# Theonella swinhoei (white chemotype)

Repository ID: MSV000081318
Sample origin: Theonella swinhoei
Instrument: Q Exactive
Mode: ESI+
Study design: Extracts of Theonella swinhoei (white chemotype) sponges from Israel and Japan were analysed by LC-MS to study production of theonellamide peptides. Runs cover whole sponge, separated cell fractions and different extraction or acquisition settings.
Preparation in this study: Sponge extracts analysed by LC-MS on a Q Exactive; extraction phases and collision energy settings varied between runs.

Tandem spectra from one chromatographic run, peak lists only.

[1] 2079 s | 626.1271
{131.0703,2.5; 133.0859,18.7; 157.1223,28.1; 158.1269,2.3; 159.1381,3.5; 169.0262,2.4; 171.1379,74.2; 172.1411,5.8; 175.1328,57.8; 176.1359,3.4; 177.1127,4.2; 199.1691,79.6; 200.1724,13.7; 215.1628,2.0; 227.2004,100.0; 233.1751,26.3; 251.1870,3.0; 255.2323,5.0; 257.0790,3.1; 299.0611,15.1; 300.0607,2.7; 307.2617,4.1}

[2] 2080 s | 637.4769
{133.0861,14.7; 157.1223,37.8; 159.1378,9.2; 169.0267,5.1; 175.1329,100.0; 176.1362,11.5; 233.1745,50.4; 234.1776,6.7; 239.1065,18.4; 291.2152,10.4; 295.1687,5.7; 299.0627,15.1; 307.2631,3.3; 309.2263,7.6; 337.0231,18.8; 367.2683,9.5; 389.2505,5.7; 393.0862,22.4; 447.2930,6.1; 469.1172,15.9; 502.4234,5.1; 505.3318,6.4; 525.1799,49.7; 526.1829,17.3; 563.3754,8.5; 581.2429,39.5; 582.2444,18.0; 621.4152,7.0}

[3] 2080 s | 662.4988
{149.0232,8.1; 157.1224,38.1; 159.1380,11.1; 169.0262,13.1; 173.0723,8.5; 175.1330,100.0; 176.1362,8.9; 177.1121,10.1; 227.2002,7.4; 231.1145,8.2; 233.1747,52.0; 234.1784,8.7; 264.0657,12.9; 291.2163,12.3; 299.0614,61.0; 300.0609,19.8; 301.0595,10.2; 304.0962,10.7; 307.2628,35.6; 309.2274,9.6; 362.1389,18.0; 363.1436,7.2; 367.2668,10.2; 389.2489,9.7; 447.2933,12.8; 505.3359,12.3; 563.3779,10.4; 621.4164,13.0}

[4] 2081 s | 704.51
{149.0234,8.7; 151.0155,21.4; 157.1223,8.1; 169.0260,100.0; 173.0595,5.4; 175.1330,14.2; 177.1122,21.7; 195.0418,6.7; 213.0522,29.3; 227.2003,21.4; 231.0633,6.5; 257.0783,21.2; 259.1691,49.4; 281.0500,7.9; 283.0284,5.9; 285.0082,12.5; 299.0614,79.9; 300.0622,18.7; 301.0593,11.3; 301.1043,12.2; 307.2628,37.4; 308.2659,8.5; 309.2783,5.6; 355.0692,11.3; 359.0282,12.4; 389.1586,8.2; 462.1878,5.6; 547.3252,7.6}

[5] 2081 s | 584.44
{125.0000,3.9; 133.0860,11.3; 169.0260,3.4; 175.1329,4.2; 177.1122,2.3; 199.1692,2.1; 219.1743,6.3; 227.2004,100.0; 228.2037,16.3; 233.1742,2.2; 299.0615,8.5; 307.2628,3.4; 313.2732,2.4}

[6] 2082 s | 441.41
{102.0917,5.8; 123.1170,4.3; 125.0000,3.4; 133.0858,2.3; 169.0260,2.7; 184.1699,2.3; 283.2627,38.2; 284.2661,8.4; 300.2894,17.7; 301.2927,4.6; 340.3206,100.0; 341.3239,27.2; 342.3268,3.8; 384.3460,2.1; 441.4130,15.8}

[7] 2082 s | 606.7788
{133.0859,50.8; 157.1224,28.8; 169.0260,31.0; 171.1379,90.4; 172.1413,8.4; 173.0596,3.5; 175.0749,8.8; 175.1329,57.4; 176.1363,3.6; 177.1117,12.2; 179.0637,11.4; 199.1691,100.0; 200.1730,12.3; 213.0524,4.1; 227.2006,8.5; 233.1745,17.3; 257.0786,9.8; 299.0609,40.7; 300.0610,10.4; 307.2628,35.2; 308.2671,7.2; 505.4152,12.1; 531.2357,3.6; 564.4877,12.9; 587.4018,10.9; 588.5178,17.2; 589.5223,3.9; 591.2623,3.7}

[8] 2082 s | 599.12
{125.0000,5.1; 133.0860,37.8; 157.1224,40.8; 159.1381,7.0; 175.1329,80.5; 176.1362,7.6; 177.1124,8.1; 219.1743,7.5; 227.2007,28.2; 233.1744,38.2; 234.1783,5.2; 251.1851,5.6; 255.2316,100.0; 256.2354,20.3; 283.2629,12.8; 285.0091,5.8; 291.2162,6.7; 299.0612,49.2; 300.0618,15.0; 301.0600,9.8; 307.2626,16.4; 309.2267,5.9; 313.2736,5.8; 340.3210,8.1; 367.2685,6.4; 447.2934,6.6; 505.3354,5.1; 563.3776,7.0}

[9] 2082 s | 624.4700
{133.0861,14.0; 149.0237,2.2; 157.1225,26.7; 159.1380,3.2; 169.0260,6.6; 171.1378,93.8; 172.1411,10.9; 173.1170,3.1; 175.1328,50.3; 176.1361,3.1; 199.1692,100.0; 200.1723,14.1; 227.2009,8.4; 233.1743,18.7; 251.1852,2.3; 255.2309,7.4; 291.2164,2.4; 299.0616,13.6; 307.2635,2.6; 345.1306,2.2}

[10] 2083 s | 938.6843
{133.0861,45.7; 149.0233,14.0; 157.1224,61.0; 158.1257,7.9; 159.1381,12.4; 167.0702,10.6; 173.0597,18.3; 175.0755,9.8; 175.1329,100.0; 176.1360,10.9; 177.1132,12.0; 184.0737,6.6; 195.0816,6.8; 227.2001,7.2; 233.1751,25.1; 283.2626,8.7; 285.0092,8.5; 299.0615,71.6; 300.0620,20.7; 301.0597,11.2; 307.2633,22.4; 308.2657,6.5; 359.0287,7.0; 382.2336,6.7; 525.1810,8.5; 533.2811,8.9; 581.2441,20.3; 659.2862,6.6}

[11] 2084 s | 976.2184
{149.0235,14.3; 149.0594,6.9; 149.0963,5.9; 153.0909,6.9; 157.1224,59.6; 159.1380,13.5; 167.0701,10.6; 169.1008,6.9; 173.0597,23.0; 173.1167,5.8; 175.0755,11.4; 175.1329,100.0; 176.1366,10.1; 177.1116,7.9; 179.1067,7.1; 185.0961,7.5; 195.0801,6.1; 219.1011,6.4; 233.1746,41.6; 239.1271,6.3; 259.1691,7.8; 283.2630,24.7; 291.2163,6.0; 299.0613,24.3; 307.2633,10.9; 309.2257,7.1; 382.2345,10.6; 581.2406,7.5}

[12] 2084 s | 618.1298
{133.0860,34.6; 135.0806,14.8; 151.0155,3.2; 157.1223,24.2; 169.0259,17.0; 175.1329,60.8; 177.1124,9.9; 213.0525,5.2; 227.1998,7.6; 233.1739,23.5; 239.1064,100.0; 240.1102,11.3; 255.2318,5.8; 257.0784,6.7; 281.1515,11.0; 291.2159,5.7; 295.1683,18.5; 296.1741,3.2; 299.0617,39.9; 300.0619,11.2; 301.0594,7.5; 307.2630,14.6; 389.2508,3.0; 447.2925,6.7; 486.3950,18.3; 487.3969,2.9; 505.3332,6.7; 563.3751,7.8}

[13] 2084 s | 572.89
{125.0000,54.3; 133.0860,95.6; 151.0153,16.1; 157.1224,46.9; 159.1379,9.3; 169.0260,55.1; 175.1328,100.0; 176.1362,10.1; 177.1124,16.3; 185.1535,12.0; 195.0829,9.7; 213.0525,28.7; 215.1271,15.0; 227.2003,52.4; 228.2034,12.2; 233.1748,35.4; 257.0783,25.8; 283.2619,16.1; 299.0615,57.2; 300.0630,14.6; 301.0600,9.4; 301.1046,18.2; 307.2635,18.9; 345.1323,15.1; 358.1966,37.0; 382.2339,9.6; 444.1658,13.4; 513.1895,15.2}

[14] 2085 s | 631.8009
{133.0858,18.7; 137.1064,2.2; 149.0231,4.6; 157.1223,44.8; 158.1252,2.3; 159.1382,8.0; 173.1174,4.1; 175.1328,100.0; 176.1362,11.2; 193.1436,2.9; 215.1646,3.9; 223.0638,2.8; 227.2004,7.5; 228.2045,2.5; 233.1533,2.6; 233.1747,52.6; 234.1781,3.6; 285.0092,2.4; 291.2160,3.0; 299.0603,20.3; 300.0628,4.0; 301.0576,2.7; 307.2631,3.4; 309.2268,4.0; 355.0710,3.9; 367.2692,2.8; 425.3139,2.6; 447.2916,2.8}

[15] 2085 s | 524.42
{113.0600,3.6; 133.0860,3.0; 184.0733,9.2; 227.2004,11.7; 255.2317,100.0; 256.2350,18.9; 359.0281,2.5; 407.8163,2.3; 425.8271,4.7; 481.8161,2.0}

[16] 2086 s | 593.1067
{125.0000,35.0; 133.0860,67.9; 151.0157,9.9; 157.1223,56.1; 167.0552,10.5; 169.0262,27.6; 175.1329,100.0; 176.1362,9.7; 177.1123,12.0; 233.1742,32.7; 239.0942,28.0; 255.2317,10.7; 257.0783,10.5; 268.9774,8.8; 281.0513,9.2; 285.0092,96.9; 286.0084,23.4; 287.0070,9.8; 299.0616,91.4; 300.0627,19.4; 301.0591,11.3; 301.1039,8.8; 307.2635,21.5; 355.0688,50.2; 356.0692,16.3; 473.1815,34.1; 474.1845,13.5; 533.2789,21.2}

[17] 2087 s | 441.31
{102.0918,6.4; 123.1170,4.9; 125.0001,6.4; 133.0860,3.3; 169.0260,3.9; 283.2629,37.4; 284.2663,7.8; 300.2896,17.6; 301.2931,4.9; 340.3208,100.0; 341.3240,26.8; 342.3274,4.9; 384.3474,2.2}

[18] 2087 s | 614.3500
{133.0649,23.2; 133.0860,42.2; 149.0235,17.1; 157.1224,49.4; 175.1329,100.0; 176.1363,10.0; 177.1123,10.5; 227.2005,75.6; 228.2043,23.9; 233.1745,35.4; 255.2323,29.6; 269.2476,18.9; 281.0511,5.6; 285.0099,17.0; 287.0059,5.9; 291.2163,9.6; 299.0616,72.7; 300.0625,20.1; 301.0605,11.0; 307.2632,28.1; 309.2256,5.4; 311.1664,10.3; 313.2738,15.9; 354.3355,26.6; 355.0698,12.7; 356.0717,5.7; 357.0671,11.9; 579.5355,11.7}

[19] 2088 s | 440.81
{102.0918,5.7; 123.1171,4.4; 125.0000,5.7; 133.0861,3.4; 169.0260,3.4; 184.1697,2.1; 283.2630,38.1; 284.2662,8.2; 300.2896,18.9; 301.2927,4.2; 340.3209,100.0; 341.3242,28.6; 342.3272,3.6; 384.3472,2.3}

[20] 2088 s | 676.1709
{149.0235,10.2; 151.0155,13.1; 157.1224,40.5; 169.0259,16.5; 175.0752,11.3; 175.1330,84.6; 176.1364,9.5; 177.1123,15.4; 227.2004,18.4; 233.1745,40.0; 264.0653,12.1; 267.1225,65.5; 268.1262,15.8; 281.0501,9.5; 285.0079,11.6; 299.0615,100.0; 300.0622,27.2; 301.0594,18.4; 307.2629,49.1; 308.2664,10.2; 323.1851,65.0; 324.1886,16.0; 362.1383,10.6; 415.1751,31.3; 416.1788,13.2; 471.2377,20.7; 527.3003,20.5; 528.3026,9.3}

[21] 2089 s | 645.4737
{149.0235,3.6; 151.0567,3.1; 157.1223,52.0; 158.1257,4.1; 159.1385,6.5; 169.0268,7.2; 173.1170,3.7; 175.1328,100.0; 176.1366,6.3; 177.1120,4.0; 193.1427,3.2; 233.1740,27.9; 234.1786,4.8; 257.0771,5.2; 291.2145,8.5; 299.0595,29.7; 301.1064,5.2; 307.2621,6.0; 308.2629,4.4; 309.2236,5.8; 362.1383,4.5}

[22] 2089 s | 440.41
{102.0917,5.5; 113.0600,2.2; 123.1172,4.7; 125.0002,6.9; 133.0860,4.4; 169.0261,4.4; 213.0525,2.0; 283.2629,34.4; 284.2661,7.1; 300.2896,19.9; 301.2935,4.6; 340.3208,100.0; 341.3242,25.4; 342.3279,2.9; 440.4099,48.7}

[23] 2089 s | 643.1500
{133.0861,26.2; 149.0234,3.2; 157.1224,43.5; 159.1374,4.6; 173.0714,3.4; 173.1174,4.6; 174.0716,3.2; 175.1330,100.0; 177.1124,3.4; 202.0926,3.4; 227.2004,5.2; 231.1140,5.4; 233.1749,31.2; 251.1844,3.3; 255.2312,32.4; 256.2339,4.9; 264.0661,4.1; 281.0503,4.3; 291.2167,4.7; 299.0611,45.9; 300.0616,11.2; 301.0600,5.0; 304.0963,5.0; 307.2632,16.3; 309.2264,3.3; 341.3060,4.6; 362.1398,10.0; 389.2499,3.4}

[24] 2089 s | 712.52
{149.0234,2.4; 151.0156,12.3; 164.0638,3.2; 169.0262,10.9; 171.1381,87.6; 172.1413,9.5; 175.1331,2.7; 177.1124,6.8; 195.0419,5.1; 199.1694,100.0; 200.1727,13.0; 213.0524,4.7; 227.2006,15.2; 228.2039,2.3; 255.2318,3.8; 257.0783,4.5; 281.0511,2.5; 285.0095,2.9; 299.0617,24.1; 300.0623,6.8; 301.0597,3.5; 301.1044,3.6; 307.2630,12.9; 308.2667,2.4; 345.1313,2.1; 710.5771,6.0}

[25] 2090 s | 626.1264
{133.0862,20.9; 143.1068,12.0; 145.1094,2.4; 157.1224,41.0; 159.1381,4.4; 169.0263,2.5; 171.1379,59.3; 172.1409,4.4; 173.1183,3.0; 175.1329,84.4; 196.8453,2.7; 199.1693,72.8; 200.1726,6.8; 219.1438,2.6; 227.2003,100.0; 233.1746,24.7; 251.1841,4.8; 255.2319,7.4; 299.0612,20.6; 300.0630,4.9; 307.2619,4.7}

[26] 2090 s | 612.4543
{133.0649,13.7; 133.0860,33.5; 149.0237,8.9; 157.1223,38.2; 159.1380,8.1; 175.1330,87.6; 176.1361,9.9; 227.2003,100.0; 228.2032,9.3; 233.1742,35.9; 239.0946,15.5; 255.2315,22.9; 269.2476,19.6; 285.0088,30.6; 286.0091,10.0; 291.2157,9.6; 299.0614,54.5; 300.0615,18.5; 301.0590,9.6; 307.2636,16.5; 309.2275,7.3; 311.1660,8.9; 313.2737,11.7; 341.3039,7.5; 355.0695,27.7; 356.0703,16.0; 357.0697,11.2; 579.5315,8.6}

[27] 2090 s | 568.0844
{123.1170,5.5; 125.0002,3.4; 133.0860,15.3; 149.0232,2.4; 157.1223,13.0; 169.0260,2.8; 175.1329,21.6; 177.1123,3.8; 199.1691,2.8; 227.2005,100.0; 228.2039,13.6; 233.1740,5.9; 255.2317,28.6; 256.2364,4.8; 269.2470,12.1; 283.2630,11.7; 284.2663,2.9; 299.0615,13.4; 300.0623,4.0; 307.2618,5.5; 340.3208,29.9; 341.3248,6.7; 407.8187,4.2; 425.8273,9.0; 426.8276,4.3; 481.8168,2.9; 482.8178,2.8; 489.3395,2.7}

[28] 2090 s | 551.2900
{117.0914,2.9; 119.0859,3.9; 125.0001,2.8; 133.0861,3.3; 169.0261,2.4; 227.2005,3.3; 299.0617,2.6; 533.2795,100.0; 534.2827,38.5; 535.2807,10.4; 551.2899,8.9}

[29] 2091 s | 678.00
{149.0233,11.7; 157.1224,36.1; 169.0260,11.4; 173.0597,8.8; 175.0758,11.5; 175.1330,71.6; 176.1365,8.7; 177.1124,17.5; 184.0737,11.8; 227.2005,15.0; 233.1746,25.5; 264.0654,15.4; 267.1225,12.6; 268.1250,6.9; 281.0504,7.9; 283.0295,7.8; 285.0089,10.2; 299.0616,100.0; 300.0622,30.9; 301.0594,15.8; 304.0967,8.2; 307.2631,85.9; 308.2664,16.6; 309.2786,10.0; 323.1867,9.0; 323.2581,7.5; 324.1887,10.1; 563.3728,7.1}

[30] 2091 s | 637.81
{133.0860,37.1; 151.0155,9.1; 157.1223,37.4; 159.1379,9.8; 169.0259,17.2; 175.1329,88.2; 176.1365,9.4; 233.1747,46.1; 239.1065,37.7; 269.2474,14.3; 291.2158,11.4; 299.0615,40.8; 300.0619,10.3; 307.2630,11.3; 337.0233,47.6; 389.2520,9.0; 393.0861,49.7; 447.2941,13.6; 469.1175,31.8; 502.4275,14.2; 503.4297,10.0; 505.3336,11.5; 525.1802,100.0; 526.1840,33.7; 563.3774,11.7; 581.2429,93.9; 582.2465,35.6; 621.4170,13.4}

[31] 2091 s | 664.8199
{149.0236,15.5; 157.1222,42.8; 159.1379,10.8; 173.0717,8.8; 174.0719,9.8; 175.1329,100.0; 176.1361,10.7; 184.0735,16.6; 202.0924,8.8; 233.1744,38.1; 264.0657,22.5; 283.0294,9.5; 285.0089,14.5; 291.2157,10.9; 299.0611,70.5; 300.0619,19.5; 301.0598,9.1; 304.0985,9.7; 305.1028,12.3; 307.2623,40.4; 359.0282,37.2; 362.1391,22.3; 363.1411,8.6; 389.2519,9.2; 447.2916,12.7; 505.3322,13.0; 563.3751,11.3; 621.4175,15.4}

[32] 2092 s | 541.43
{115.0757,3.0; 117.0913,4.1; 123.1171,16.3; 133.0860,3.7; 175.1328,2.3; 227.2004,31.0; 228.2040,5.5; 283.2629,27.8; 284.2662,6.4; 299.0612,2.8; 300.2896,2.5; 340.3208,100.0; 341.3240,27.6; 342.3275,4.3; 366.3362,4.6; 541.4315,2.9}

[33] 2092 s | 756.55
{171.1380,86.3; 172.1413,9.7; 177.1122,2.5; 199.1694,100.0; 200.1728,13.0; 227.2005,7.7; 285.0085,2.4; 299.0617,18.8; 300.0622,5.3; 301.0591,3.6; 307.2629,4.2; 359.0269,2.1; 754.6035,6.4}

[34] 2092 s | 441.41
{95.0860,2.4; 102.0918,6.8; 113.0603,3.2; 123.1173,4.6; 125.0001,7.6; 133.0862,5.3; 169.0262,5.4; 213.0524,2.4; 283.2630,38.7; 284.2664,8.0; 300.2897,18.5; 301.2924,3.6; 340.3209,100.0; 341.3242,27.3; 342.3277,4.5; 384.3487,2.3; 441.4134,18.0}

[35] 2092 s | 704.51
{149.0234,7.1; 151.0155,28.8; 157.1224,5.9; 169.0261,100.0; 175.1333,9.1; 177.1123,21.8; 195.0419,9.3; 213.0523,31.7; 227.2005,18.1; 231.0629,6.6; 257.0783,21.7; 259.1694,21.1; 275.0891,5.8; 281.0506,7.2; 283.0284,4.8; 285.0088,12.2; 299.0616,71.8; 300.0620,18.2; 301.0595,10.1; 301.1044,11.4; 307.2632,36.1; 308.2667,8.3; 344.9762,5.2; 345.1312,5.0; 355.0691,11.0; 359.0280,12.9; 389.1587,6.1; 547.3257,7.4}

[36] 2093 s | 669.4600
{142.0508,4.6; 143.1068,6.8; 149.0237,8.0; 151.0154,7.5; 157.1223,20.5; 159.1382,4.8; 169.0261,13.4; 171.1380,94.1; 172.1415,12.1; 175.1329,54.0; 176.1362,4.9; 177.1126,6.6; 199.1693,100.0; 200.1728,17.6; 227.2005,16.6; 233.1748,20.2; 255.2312,5.0; 257.0785,4.9; 285.0095,6.1; 291.2161,4.4; 299.0619,23.4; 300.0622,9.4; 301.0599,4.5; 307.2626,9.5; 359.0281,10.2; 360.0288,5.5; 361.0268,4.3; 362.1388,7.2}

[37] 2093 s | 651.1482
{157.1224,44.4; 158.1257,2.8; 159.1381,10.8; 169.0255,4.8; 171.1380,13.0; 173.1173,6.2; 175.1329,100.0; 176.1363,9.1; 199.1694,14.5; 215.1638,5.0; 227.2002,2.1; 233.1748,45.3; 234.1786,7.0; 251.1845,6.1; 291.2157,8.5; 299.0609,11.2; 307.2624,6.4; 309.2269,6.9; 367.2677,2.6; 425.3128,2.9; 447.2924,2.3; 500.4695,2.1; 621.4146,3.0; 632.5486,2.8}

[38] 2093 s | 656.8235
{157.1224,41.2; 159.1380,7.8; 173.1171,8.0; 175.1329,100.0; 176.1360,7.7; 227.2003,17.7; 233.1747,49.3; 234.1786,6.6; 251.1851,6.6; 267.1222,5.4; 269.2476,11.2; 291.2162,10.7; 299.0604,13.6; 307.2624,10.9; 309.2265,7.1; 323.1851,5.6; 349.2582,5.3; 367.2697,9.7; 389.2505,7.4; 425.3102,6.7; 447.2928,9.9; 505.3325,7.3; 525.1791,8.2; 526.1838,11.2; 563.3758,6.4; 581.2426,12.2; 582.2449,20.3; 621.4213,9.2}

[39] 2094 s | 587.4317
{123.1173,10.1; 125.0000,43.0; 133.0860,83.3; 157.1224,39.4; 169.0262,34.4; 173.0595,13.9; 175.0759,17.1; 175.1330,65.1; 177.1122,18.8; 199.1693,23.1; 213.0522,12.8; 227.2005,100.0; 228.2042,62.1; 233.1748,19.8; 257.0786,10.9; 264.0650,11.2; 283.2624,14.3; 299.0615,93.4; 300.0613,23.5; 301.0591,13.7; 304.0984,8.6; 307.2630,44.7; 313.2732,13.3; 362.1394,8.9; 424.3949,11.4; 499.1963,8.8; 575.0376,14.3; 585.3986,20.8}

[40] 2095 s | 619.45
{133.0860,32.7; 135.0806,17.4; 151.0157,5.1; 157.1224,27.9; 159.1378,5.9; 169.0262,15.9; 175.1330,62.0; 176.1361,5.7; 177.1120,7.0; 179.1072,5.2; 211.1118,6.0; 227.2005,7.6; 233.1746,26.3; 239.1066,100.0; 240.1099,19.2; 251.1852,6.2; 281.1519,11.8; 291.2162,6.9; 295.1690,14.6; 296.1739,7.0; 299.0616,41.9; 300.0620,13.5; 301.0594,7.2; 307.2630,23.3; 367.2683,5.0; 447.2909,5.3; 486.3948,22.4; 487.3955,8.8}

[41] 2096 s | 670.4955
{142.0507,3.3; 143.1071,6.5; 149.0237,6.0; 151.0154,11.8; 157.1223,31.5; 159.1382,7.8; 169.0262,16.1; 171.1380,66.8; 172.1413,9.2; 173.1173,3.6; 175.1330,76.4; 176.1361,8.0; 177.1120,8.4; 199.1693,76.8; 200.1727,13.5; 213.0520,7.7; 227.2005,100.0; 233.1747,30.5; 257.0784,7.3; 259.1697,3.4; 264.0649,3.0; 291.2167,5.8; 299.0621,25.5; 300.0619,9.3; 301.1008,4.3; 307.2629,8.3; 355.0682,3.1; 362.1374,3.5}

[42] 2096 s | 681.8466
{142.0508,16.2; 151.0156,59.7; 157.1223,29.7; 164.0637,9.4; 169.0260,57.7; 175.1331,63.3; 177.1125,24.6; 195.0418,21.1; 213.0525,20.2; 225.0428,8.6; 227.2004,10.7; 233.1747,33.5; 239.0950,8.5; 257.0781,17.2; 264.0653,16.2; 281.0501,9.7; 283.0291,8.5; 285.0090,17.0; 299.0616,100.0; 300.0624,29.8; 301.0606,14.3; 301.1028,11.9; 304.0966,10.0; 307.2630,33.5; 355.0699,15.0; 359.0285,29.6; 362.1390,17.3; 679.4633,8.7}

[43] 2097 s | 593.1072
{125.0001,63.8; 133.0861,69.0; 151.0157,8.1; 157.1224,40.3; 167.0555,7.7; 169.0261,55.9; 175.1331,71.6; 177.1125,24.3; 213.0518,18.6; 233.1747,32.5; 239.0950,27.7; 257.0779,18.0; 268.9787,13.4; 269.2468,8.3; 285.0095,100.0; 286.0089,20.3; 287.0071,8.3; 299.0618,87.0; 300.0618,15.4; 301.1048,12.7; 307.2631,20.0; 355.0695,39.4; 356.0704,13.4; 357.0683,14.7; 418.9940,7.3; 473.1797,25.2; 474.1837,12.3; 533.2769,21.9}

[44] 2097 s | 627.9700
{133.0860,19.3; 147.1016,3.5; 151.0152,3.4; 157.1224,14.7; 169.0266,6.9; 171.1379,9.5; 172.1417,3.3; 175.1328,28.4; 176.1360,4.0; 177.1122,3.6; 199.1688,9.1; 200.1721,5.3; 227.2005,100.0; 228.2039,15.5; 233.1749,6.5; 241.1428,2.0; 257.0786,3.4; 285.0096,2.1; 299.0616,21.8; 300.0613,4.5; 301.0598,3.8; 307.2634,9.0; 355.0683,7.1}

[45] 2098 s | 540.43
{117.0913,2.3; 123.1171,16.9; 227.2004,19.0; 228.2038,2.9; 283.2629,27.4; 284.2661,5.5; 300.2900,2.7; 340.3208,100.0; 341.3242,25.9; 342.3265,3.3; 366.3368,4.7; 540.4260,7.0}

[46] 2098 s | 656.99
{157.1222,47.2; 159.1377,9.4; 175.1329,100.0; 176.1361,11.9; 227.2002,27.8; 233.1748,55.3; 234.1773,5.0; 251.1850,10.1; 255.2317,3.6; 267.1219,9.7; 269.2468,12.4; 291.2164,10.3; 299.0623,15.9; 307.2625,11.3; 309.2269,4.6; 367.2703,4.1; 389.2505,4.8; 393.0844,4.7; 447.2920,10.8; 505.3345,13.2; 525.1808,12.3; 526.1837,15.1; 527.1850,4.2; 563.3779,11.4; 581.2408,25.3; 582.2466,28.1; 583.2476,4.5; 621.4163,8.7}

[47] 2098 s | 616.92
{133.0649,15.8; 133.0861,98.4; 135.0806,14.2; 151.0156,30.2; 157.1223,33.7; 169.0260,67.9; 175.1330,90.5; 177.1125,24.8; 195.0414,10.2; 213.0523,27.3; 227.2005,43.0; 228.2042,9.6; 233.1746,36.0; 239.1066,92.5; 255.2317,15.7; 257.0782,25.7; 281.1524,10.9; 285.0083,10.8; 295.1687,15.3; 299.0616,100.0; 300.0623,29.2; 301.0597,15.7; 301.1033,15.5; 307.2628,29.2; 313.2725,10.5; 345.1323,10.4; 486.3929,13.1; 557.2199,11.6}

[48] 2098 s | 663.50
{142.0504,3.7; 151.0159,14.0; 157.1224,42.4; 159.1384,5.8; 169.0262,13.9; 173.0719,11.2; 173.1173,3.7; 175.1330,100.0; 176.1362,6.3; 177.1118,6.6; 202.0925,6.7; 213.0522,4.0; 231.1139,6.1; 233.1747,33.7; 251.1844,4.7; 264.0648,7.3; 285.0090,4.8; 299.0609,55.6; 300.0617,11.4; 304.0972,6.1; 305.1027,6.0; 307.2628,26.8; 308.2652,3.7; 309.2265,4.2; 362.1392,15.9; 389.2497,5.5; 621.4179,5.4; 622.4186,4.6}

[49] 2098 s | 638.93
{133.0861,49.7; 151.0156,17.3; 157.1225,35.8; 159.1382,11.0; 169.0262,24.6; 175.1329,89.2; 176.1362,9.7; 213.0518,13.0; 227.2001,10.4; 233.1745,46.9; 239.1061,36.7; 257.0784,10.6; 269.2474,21.0; 299.0609,61.8; 300.0615,14.9; 307.2622,13.3; 337.0232,50.3; 393.0858,46.5; 394.0912,9.8; 447.2928,10.2; 469.1164,34.6; 525.1811,100.0; 526.1836,32.1; 563.3774,9.6; 581.2420,93.5; 582.2491,38.4; 583.2505,11.7; 621.4165,11.8}

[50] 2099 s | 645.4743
{151.0150,5.0; 157.1219,46.5; 158.1261,4.4; 159.1374,6.8; 169.0263,9.5; 175.1329,100.0; 176.1364,9.7; 177.1121,8.0; 179.1739,4.1; 213.0516,5.9; 233.1735,39.9; 257.0788,8.0; 299.0606,27.4; 300.0607,5.7; 307.2631,6.3; 367.2654,6.0}

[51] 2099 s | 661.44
{142.0508,14.7; 151.0155,61.6; 157.1224,20.1; 169.0261,72.3; 173.0720,15.2; 175.1331,52.3; 177.1123,21.8; 195.0414,16.6; 213.0521,28.8; 227.2008,12.4; 231.1141,13.5; 233.1748,23.0; 257.0786,18.1; 264.0652,22.0; 299.0616,100.0; 300.0619,28.4; 301.0634,11.7; 301.1024,13.3; 304.0970,21.1; 305.1045,12.3; 307.2632,34.7; 362.1389,35.0; 363.1438,13.8; 420.1816,14.4; 447.2946,12.9; 505.3345,11.6; 621.4156,13.4; 659.2888,15.6}
